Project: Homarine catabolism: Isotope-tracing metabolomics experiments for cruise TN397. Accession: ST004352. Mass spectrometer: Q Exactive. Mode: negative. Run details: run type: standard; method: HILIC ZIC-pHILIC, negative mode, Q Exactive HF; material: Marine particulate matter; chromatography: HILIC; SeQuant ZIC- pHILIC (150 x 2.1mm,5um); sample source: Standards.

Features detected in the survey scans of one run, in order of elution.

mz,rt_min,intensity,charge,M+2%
121.059,21.86,4.1e4,-,-
204.089,21.88,7.3e4,-,-
207.088,21.89,4.6e4,-,-
214.081,21.92,6.6e4,-,-
171.138,21.94,3.9e4,-,-
82.040,21.97,5.2e5,-,-
118.040,21.97,4.8e5,-,-
226.074,21.99,4.3e4,-,-
157.012,22.00,4.3e4,-,-
61.027,22.02,7.4e4,-,-
114.055,22.05,5.4e4,-,-
100.998,22.05,4.3e4,-,-
124.014,22.05,4.2e4,-,-
151.062,22.06,1.0e5,-,-
94.040,22.06,8.4e4,-,-
176.057,22.06,7.6e4,-,-
218.068,22.06,6.9e4,-,-
192.078,22.06,4.8e4,-,-
243.100,22.06,3.8e4,-,-
96.959,22.08,1.6e5,-,-
78.918,22.08,5.5e4,-,-
214.081,22.09,5.9e4,-,-
171.138,22.09,4.5e4,-,-
88.039,22.09,4.2e4,-,-
190.081,22.11,4.4e4,-,-
211.074,22.11,4.0e4,-,-
61.043,22.12,4.4e4,-,-
116.024,22.14,2.8e5,-,-
229.084,22.14,5.6e4,-,-
283.265,22.14,5.1e4,-,-
135.038,22.14,4.8e4,-,-
124.039,22.14,4.2e4,-,-
164.057,22.14,4.1e4,-,-
222.930,22.17,4.2e4,-,-
61.037,22.19,7.6e4,-,-
61.008,22.19,7.3e4,-,-
230.105,22.19,6.2e4,-,-
108.032,22.19,4.7e4,-,-
228.070,22.19,4.1e4,-,-
141.020,22.19,4.0e4,-,-
61.036,22.20,7.6e4,-,-
196.063,22.23,6.0e4,-,-
103.029,22.23,4.4e4,-,-
131.043,22.25,5.4e4,-,-
132.039,22.25,4.7e4,-,-
137.071,22.25,4.2e4,-,-
61.017,22.28,3.3e5,-,-
112.985,22.28,4.4e4,-,-
207.953,22.30,5.1e4,-,-
61.004,22.31,7.0e4,-,-
68.024,22.33,5.8e4,-,-
214.080,22.33,4.4e4,-,-
80.024,22.33,4.2e4,-,-
118.040,22.34,3.5e5,-,-
61.043,22.34,5.2e4,-,-
61.010,22.34,4.9e4,-,-
110.037,22.34,4.1e4,-,-
123.019,22.36,1.7e5,-,-
61.027,22.36,8.3e4,-,-
256.947,22.36,4.2e4,-,-
61.037,22.37,6.2e4,-,-
207.088,22.37,6.0e4,-,-
213.089,22.37,5.7e4,-,-
121.059,22.37,4.7e4,-,-
124.039,22.37,4.3e4,-,-
218.068,22.37,4.3e4,-,-
192.078,22.37,4.2e4,-,-
96.056,22.39,1.8e5,-,-
122.071,22.39,5.9e4,-,-
117.020,22.40,8.3e4,-,-
188.094,22.40,4.8e4,-,-
156.942,22.43,4.2e4,-,-
157.012,22.47,5.9e4,-,-
147.067,22.50,2.7e5,-,-
148.062,22.50,6.8e4,-,-
205.160,22.50,3.8e4,-,-
240.089,22.51,4.2e4,-,-
61.017,22.53,3.4e5,-,-
207.953,22.53,5.5e4,-,-
243.100,22.53,3.9e4,-,-
115.039,22.54,1.4e5,-,-
83.032,22.54,5.3e4,-,-
226.074,22.54,5.2e4,-,-
171.139,22.54,4.9e4,-,-
96.959,22.57,1.3e5,-,-
146.054,22.57,7.9e4,-,-
249.970,22.59,5.2e4,-,-
108.032,22.59,3.9e4,-,-
176.082,22.61,6.5e4,-,-
112.051,22.61,6.2e4,-,-
99.008,22.61,5.9e4,-,-
124.014,22.61,4.3e4,-,-
137.071,22.67,4.7e4,-,-
139.014,22.67,4.6e4,-,-
84.044,22.68,6.9e4,-,-
61.998,22.70,1.1e5,-,-
61.037,22.70,8.4e4,-,-
157.012,22.70,4.5e4,-,-
61.002,22.71,2.4e5,-,-
61.004,22.71,6.3e4,-,-
